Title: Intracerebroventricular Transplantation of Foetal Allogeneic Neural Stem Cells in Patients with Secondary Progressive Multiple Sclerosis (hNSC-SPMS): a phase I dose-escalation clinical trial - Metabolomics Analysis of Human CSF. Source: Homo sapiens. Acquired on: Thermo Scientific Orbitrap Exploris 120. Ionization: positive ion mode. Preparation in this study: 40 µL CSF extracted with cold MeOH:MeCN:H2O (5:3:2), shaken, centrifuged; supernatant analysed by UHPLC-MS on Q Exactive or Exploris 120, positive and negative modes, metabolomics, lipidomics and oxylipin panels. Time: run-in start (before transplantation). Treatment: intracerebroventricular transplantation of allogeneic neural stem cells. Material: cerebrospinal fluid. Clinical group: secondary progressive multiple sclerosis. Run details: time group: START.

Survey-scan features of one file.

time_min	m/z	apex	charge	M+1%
2.25	256.2272	5.8e4	-	-
2.25	740.8906	5.7e4	2	98
2.25	652.8377	4.8e4	2	64
2.25	136.0870	4.4e4	-	-
2.25	83.0605	5.9e5	-	-
2.25	124.0871	4.9e5	-	-
2.25	99.0555	3.4e5	-	-
2.25	140.0819	3.1e5	-	-
2.25	128.1184	2.1e5	-	-
2.25	242.1540	1.6e5	-	-
2.25	110.0715	1.5e5	-	-
2.25	87.0918	1.5e5	-	-
2.25	126.1027	1.3e5	-	-
2.25	101.0711	1.3e5	-	-
2.25	111.0919	1.2e5	-	-
2.25	112.0871	8.6e4	-	-
2.25	123.0792	8.4e4	-	-
2.25	101.0348	7.3e4	-	-
2.25	718.8771	6.9e4	2	86
2.25	97.0762	6.4e4	-	-
2.25	122.0714	6.3e4	-	-
2.25	797.5917	5.4e4	-	-
2.25	95.0605	5.2e4	-	-
2.25	125.0711	4.5e4	-	-
2.25	503.0872	4.5e4	-	-
2.25	281.1384	1.6e5	-	-
2.25	505.0870	1.5e5	1	34
2.25	99.0139	1.2e5	-	-
2.25	697.3652	5.4e4	-	-
2.26	235.1329	2.0e5	-	-
2.26	243.0838	7.8e4	-	-
2.26	217.1621	4.4e4	-	-
2.26	286.2013	6.2e5	-	-
2.26	291.1567	3.6e5	-	-
2.26	257.1148	3.2e5	-	-
2.26	183.9856	7.5e4	-	-
2.26	677.8298	7.3e4	-	-
2.26	743.8691	5.0e4	-	-
2.26	699.3417	4.2e4	2	90
2.27	299.0618	7.6e5	-	-
2.27	834.5991	4.7e5	1	45
2.27	135.0029	3.4e5	-	-
2.27	281.0510	3.4e5	-	-
2.27	159.9692	3.1e5	-	-
2.27	322.0777	2.5e5	-	-
2.27	338.0738	2.5e5	-	-
2.27	339.0719	2.2e5	-	-
2.27	180.9898	1.8e5	-	-
2.27	332.1197	1.7e5	-	-
2.27	369.0123	1.7e5	-	-
2.27	850.5549	1.6e5	1	50
2.27	390.9944	1.5e5	-	-
2.27	186.9809	1.3e5	-	-
2.27	300.0608	1.3e5	-	-
2.27	655.3159	1.2e5	2	56
2.27	818.6042	1.2e5	1	58
2.27	877.5745	1.1e5	1	41
2.27	315.0930	1.1e5	-	-
2.27	264.0902	1.1e5	-	-
2.27	248.0589	1.1e5	-	-
2.27	835.6674	9.7e4	1	56
2.27	300.0784	9.6e4	-	-
2.27	410.0156	9.5e4	-	-
2.27	766.5726	9.4e4	-	-
2.27	179.0927	9.1e4	-	-
2.27	768.5888	8.9e4	-	-
2.27	796.5824	8.7e4	-	-
2.27	792.5883	8.4e4	-	-
2.27	301.0585	8.2e4	-	-
2.27	181.9882	7.7e4	-	-
2.27	440.8694	6.2e4	-	-
2.27	721.3548	6.0e4	-	-
2.27	80.9479	6.0e4	-	-
2.27	458.9819	6.0e4	-	-
2.27	139.9633	5.9e4	-	-
2.27	200.0005	5.6e4	-	-
2.27	756.5520	5.6e4	-	-
2.27	944.5583	5.1e4	1	54
2.27	845.1134	4.9e4	1	63
2.27	780.5522	4.5e4	-	-
2.27	140.9958	3.9e4	-	-
2.27	367.2455	7.0e5	1	18
2.27	236.1104	3.7e5	-	-
2.27	327.2531	1.6e5	1	27
2.27	329.2299	1.4e5	-	-
2.27	252.1203	9.5e4	-	-
2.27	155.1291	6.0e4	-	-
2.27	356.3523	6.0e4	-	-
2.27	153.1134	5.2e4	-	-
2.27	840.1578	4.8e4	-	-
2.27	345.2635	4.6e4	-	-
2.27	790.6237	4.4e4	-	-
2.27	821.5911	4.1e4	2	95
2.28	179.1542	1.6e5	-	-
2.28	433.0473	1.4e5	1	27
2.28	307.1880	1.0e5	-	-
2.28	857.1852	6.3e4	1	70
2.28	111.5220	1.1e5	-	-
2.28	415.0368	8.2e4	-	-
2.28	406.3380	4.6e4	-	-
2.28	397.3326	4.1e4	-	-
2.28	852.2292	4.1e4	-	-
2.29	361.2326	2.8e5	-	-
2.29	299.2581	2.3e5	-	-
2.29	281.2476	1.3e5	-	-
2.29	277.1774	1.1e5	-	-
2.29	912.1977	8.6e4	-	-
2.29	237.1849	6.3e4	-	-
2.29	914.1963	5.4e4	-	-
2.29	402.3578	4.6e4	-	-
2.29	264.0353	5.5e5	2	32
2.29	391.0912	3.9e5	-	-
2.29	284.5486	2.7e5	-	-
2.29	876.5707	2.3e5	-	-
2.29	435.0550	1.1e5	-	-
2.29	481.0606	9.2e4	-	-
2.29	558.1348	4.0e5	-	-
2.29	195.1016	2.6e5	-	-
2.29	523.0978	1.8e5	1	43
2.29	199.1692	1.7e5	-	-
2.29	111.1170	8.5e4	-	-
2.29	155.9931	4.0e4	-	-
2.30	124.0871	3.8e5	-	-
2.30	113.0711	3.3e5	-	-
2.30	182.0092	3.3e5	-	-
2.30	83.0605	2.5e5	-	-
2.30	491.0851	1.2e5	-	-
2.30	322.0778	9.5e4	-	-
2.30	373.0805	6.0e4	-	-
2.30	300.0609	4.7e4	-	-
2.30	211.1692	4.3e4	-	-
2.30	365.1935	4.2e4	-	-
2.30	299.0617	2.9e5	-	-
2.30	355.0700	1.7e5	1	27
2.30	225.0429	1.7e5	-	-
2.30	281.0511	1.0e5	-	-
2.30	111.5221	9.6e4	-	-
2.30	790.2483	8.1e4	1	73
2.30	503.0660	5.8e4	-	-
2.31	315.0931	3.2e5	-	-
2.31	509.0740	1.9e5	-	-
2.31	90.0085	6.9e4	-	-
2.31	260.0182	6.8e4	-	-
2.31	163.9905	5.6e4	-	-
2.31	291.1956	6.5e5	1	16
2.31	276.1595	4.9e5	-	-
2.31	717.1328	7.6e4	1	53
2.31	361.5580	6.6e4	2	51
2.32	644.1902	5.0e5	1	59
2.32	473.0399	2.3e5	1	28
2.32	595.1374	2.1e5	1	45
2.32	451.0580	1.7e5	1	33
2.32	649.1456	1.6e5	1	53
2.32	304.8943	1.4e5	-	-
2.32	253.1799	1.3e5	-	-
2.32	382.0713	5.5e4	2	77
2.32	653.1248	5.3e4	-	-
2.32	671.1270	5.1e4	-	-
2.32	468.0847	5.0e4	-	-
2.32	972.1649	4.9e4	1	80
2.32	796.2046	4.7e4	-	-
2.32	792.2470	4.3e4	-	-
2.32	485.1128	4.4e5	1	26
2.32	80.0495	2.5e5	-	-
2.32	926.2494	1.9e5	1	86
2.32	480.1574	9.1e4	-	-
2.32	398.3407	4.2e4	2	59
2.33	932.2056	2.8e5	1	87
2.33	427.0888	7.1e4	-	-
2.33	113.0711	5.4e5	-	-
2.33	124.0871	4.5e5	-	-
2.33	83.0605	3.9e5	-	-
2.33	357.0493	3.3e5	-	-
2.33	99.0555	3.0e5	-	-
2.33	87.0918	1.9e5	-	-
2.33	128.1183	1.8e5	-	-
2.33	327.2143	1.6e5	1	22
2.33	123.0792	1.3e5	-	-
2.33	126.1027	1.1e5	-	-
2.33	111.0918	1.1e5	-	-
2.33	101.0712	1.1e5	-	-
2.33	163.0978	7.9e4	-	-
2.33	97.0762	6.8e4	-	-
2.33	153.1135	5.1e4	-	-
2.33	107.0606	4.7e4	-	-
2.33	122.0714	4.4e4	-	-
2.33	95.0605	4.2e4	-	-
2.33	125.0711	4.1e4	-	-
2.33	166.0975	4.0e4	-	-
2.33	98.0714	4.0e4	-	-
2.34	85.0762	6.4e5	-	-
2.34	140.0819	1.8e5	-	-
2.34	110.0714	1.2e5	-	-
2.34	795.2038	6.8e4	-	-
2.34	372.8818	5.6e4	-	-
2.34	709.0914	5.5e4	1	72
2.34	555.0795	5.4e4	-	-
2.34	716.1936	4.8e4	-	-
2.34	101.0348	4.4e4	-	-
2.34	931.2049	3.8e5	-	-
2.34	407.1830	2.7e5	-	-
2.34	178.0685	1.4e5	-	-
2.34	934.2043	1.4e5	1	52
2.34	393.2613	8.3e4	-	-
2.34	465.1101	8.1e4	-	-
2.34	449.1640	3.4e5	-	-
2.34	99.0139	8.2e4	-	-
2.34	319.2244	5.5e4	-	-
2.35	442.2589	2.3e5	-	-
2.35	397.2010	2.1e5	-	-
2.35	309.2062	1.8e5	-	-
2.35	332.3313	1.4e5	1	25
2.35	440.2433	1.3e5	-	-
2.35	198.1852	7.3e4	-	-
2.35	263.1279	7.0e4	-	-
2.35	440.8694	5.0e4	-	-
2.35	314.3418	3.7e5	1	23
2.35	197.1536	1.3e5	-	-
2.35	257.2112	4.8e4	-	-
2.35	939.5965	4.6e4	1	49
2.35	501.1078	4.4e4	-	-
2.36	913.1983	6.8e4	-	-
2.36	209.1536	5.3e5	1	14
2.36	387.2718	1.6e5	-	-
2.36	579.1057	9.4e4	1	40
2.36	382.3163	4.8e4	-	-
2.37	343.2456	3.0e5	-	-
2.37	243.1355	1.4e5	-	-
2.37	319.1880	9.6e4	-	-
2.37	597.1168	4.7e4	-	-
2.37	431.3156	4.5e4	-	-
2.37	289.1540	6.5e5	1	12
2.37	299.2193	4.4e5	1	16
2.37	249.1850	1.8e5	1	11
2.37	211.1094	1.3e5	-	-
2.37	330.1805	8.5e4	-	-
2.37	277.2374	6.7e4	-	-
2.37	312.2298	4.6e4	-	-
2.38	241.1774	3.1e5	-	-
2.38	105.9537	1.2e5	-	-
2.38	540.8896	7.9e4	-	-
2.38	420.8851	6.1e4	-	-
2.38	614.3151	5.4e4	-	-
2.38	835.1240	4.7e4	1	68
2.38	235.1693	4.2e5	1	14
2.38	559.1317	4.1e5	1	40
2.38	355.2844	2.5e5	-	-
2.38	381.2612	1.2e5	1	22
2.38	762.1807	9.2e4	1	58
2.38	593.1580	7.3e4	1	36
2.38	745.1542	7.0e4	-	-
2.38	352.8976	6.0e4	-	-
2.38	577.1059	6.0e4	1	44
2.38	746.1546	5.9e4	1	62
2.38	413.2876	5.4e4	-	-
2.38	343.2245	4.2e4	-	-
2.38	441.0666	4.0e4	-	-
2.38	487.0921	3.7e5	1	32
2.38	103.9555	2.4e5	-	-
2.38	554.1762	2.4e5	1	46
2.38	447.0995	9.4e4	-	-
2.38	599.6405	5.8e4	-	-
2.38	537.1493	5.2e4	-	-
2.38	482.1366	4.9e4	-	-
2.38	685.4359	4.6e4	-	-
2.39	204.1383	4.9e5	-	-
2.39	637.1091	4.3e5	1	50
2.39	357.3000	3.8e5	1	26
2.39	200.2009	1.2e5	-	-
2.39	632.1538	7.4e4	-	-
2.39	339.2894	6.9e4	-	-
2.39	375.3107	5.9e4	-	-
2.39	257.2112	4.8e4	-	-
2.39	498.9014	2.8e5	1	11
2.39	465.2802	1.7e5	1	27
2.39	472.9022	6.6e4	-	-
2.39	488.8726	4.5e4	-	-
2.39	838.8388	4.0e4	-	-
2.40	430.9139	6.2e5	1	8
2.40	443.0312	5.0e5	1	26
2.40	135.0030	4.3e5	-	-
2.40	294.9390	3.7e5	-	-
2.40	113.0711	3.5e5	-	-
2.40	365.1360	3.2e5	1	27
2.40	834.5988	3.0e5	1	51
2.40	270.9777	2.8e5	-	-
2.40	124.0871	2.4e5	-	-
2.40	741.1958	2.4e5	1	56
2.40	433.0756	2.2e5	-	-
2.40	216.9227	1.8e5	-	-
2.40	465.0132	1.4e5	1	25
2.40	87.0918	1.4e5	-	-
2.40	555.0795	1.4e5	-	-
2.40	427.0677	1.4e5	-	-
2.40	83.0605	1.1e5	-	-
2.40	634.8764	9.5e4	-	-
2.40	547.0700	8.1e4	-	-
2.40	608.8771	6.9e4	-	-
2.40	818.6043	6.5e4	-	-
2.40	833.6518	6.2e4	-	-
2.40	242.5324	5.7e4	-	-
2.40	792.5885	5.1e4	-	-
2.40	766.5724	4.7e4	-	-
2.40	406.9527	4.2e4	-	-
2.40	459.3557	4.1e4	-	-
2.40	902.5861	4.1e4	-	-
2.40	868.9316	4.0e4	-	-
2.40	298.0818	5.7e5	1	10
2.40	149.0449	4.8e5	-	-
2.40	406.1386	4.7e5	1	27
2.40	415.0869	3.7e5	-	-
2.40	190.0714	3.5e5	-	-
2.40	225.0603	1.3e5	-	-
2.40	168.0550	7.5e4	-	-
2.40	261.1309	7.4e4	-	-
2.40	218.9197	6.9e4	-	-
2.40	375.0950	6.9e4	-	-
2.40	393.1054	5.9e4	-	-
2.40	322.2716	5.7e4	-	-
2.40	768.5885	5.4e4	-	-
2.40	191.0709	5.2e4	-	-
2.40	150.0445	5.2e4	-	-
2.41	463.2643	2.7e5	-	-
2.41	824.9043	8.7e4	2	50
2.41	445.2562	7.8e4	-	-
2.41	338.1090	5.6e4	-	-
2.41	173.0785	4.3e4	-	-
2.41	355.2844	6.6e5	1	27
2.41	373.2949	2.4e5	-	-
2.41	390.3216	2.0e5	-	-
2.41	599.2395	8.3e4	-	-
2.41	313.2349	6.6e4	-	-
2.41	772.4062	6.0e4	-	-
2.41	770.8513	4.5e4	-	-
2.42	383.2042	6.1e5	1	15
2.42	399.2507	5.9e5	-	-
2.42	239.0949	3.1e5	-	-
2.42	170.0964	9.0e4	-	-
2.42	69.0446	8.3e4	-	-
2.42	131.9037	4.2e4	-	-
2.42	147.9774	5.3e4	-	-
2.43	547.0592	1.7e5	-	-
2.43	780.8789	1.0e5	-	-
2.43	846.1154	1.0e5	-	-
2.43	224.0632	7.6e5	-	-
2.43	637.1088	6.7e5	-	-
2.43	729.2299	5.4e5	-	-
2.43	638.1099	4.8e5	1	52
2.43	520.1390	4.0e5	-	-
2.43	688.1869	2.4e5	-	-
2.43	447.0998	2.3e5	1	39
2.43	673.1721	1.6e5	-	-
2.43	715.1615	1.5e5	-	-
2.43	316.0925	1.2e5	-	-
2.43	217.1046	8.5e4	-	-
2.43	911.1319	8.4e4	-	-
2.44	382.0444	2.8e5	-	-
2.44	264.0900	1.1e5	-	-
2.44	846.1430	1.1e5	-	-
2.44	739.1064	2.9e5	1	53
2.44	281.0514	2.2e5	-	-
2.44	449.1139	1.4e5	-	-
2.44	301.0587	1.0e5	-	-
2.45	248.0590	7.2e5	-	-
2.45	315.0930	6.0e5	-	-
2.45	356.0690	4.8e5	-	-
2.45	359.0286	4.3e5	-	-
2.45	732.1484	4.1e5	-	-
2.45	691.1393	3.5e5	-	-
2.45	373.0806	1.8e5	-	-
2.45	300.0611	1.4e5	-	-
2.45	341.0181	1.3e5	-	-
2.45	672.1546	1.3e5	-	-
2.45	728.2294	6.8e5	-	-
2.45	692.1455	3.8e5	1	61
2.45	357.0670	3.5e5	-	-
2.45	716.2289	1.5e5	-	-
2.45	249.0585	9.6e4	-	-
2.46	843.1439	4.0e5	1	77
2.46	556.1556	3.6e5	-	-
2.46	299.0618	7.1e5	-	-
2.46	401.2873	4.2e5	-	-
2.46	322.0778	3.1e5	-	-
2.46	521.1362	2.1e5	-	-
2.46	733.1471	2.1e5	-	-
2.46	326.3781	1.8e5	-	-
2.46	370.0566	1.8e5	-	-
2.46	141.9586	1.3e5	-	-
2.46	717.2291	1.3e5	-	-
2.46	268.9783	1.0e5	-	-
2.47	357.2613	6.6e5	-	-
2.47	521.1182	4.7e5	1	40
2.47	308.0257	2.7e5	-	-
2.47	80.0370	2.4e5	-	-
2.47	432.0857	1.1e5	-	-
2.47	79.0291	1.0e5	-	-
2.47	313.2349	3.9e5	-	-
2.47	355.2843	3.3e5	-	-
2.47	547.0591	2.1e5	-	-
2.47	726.1418	1.9e5	1	56
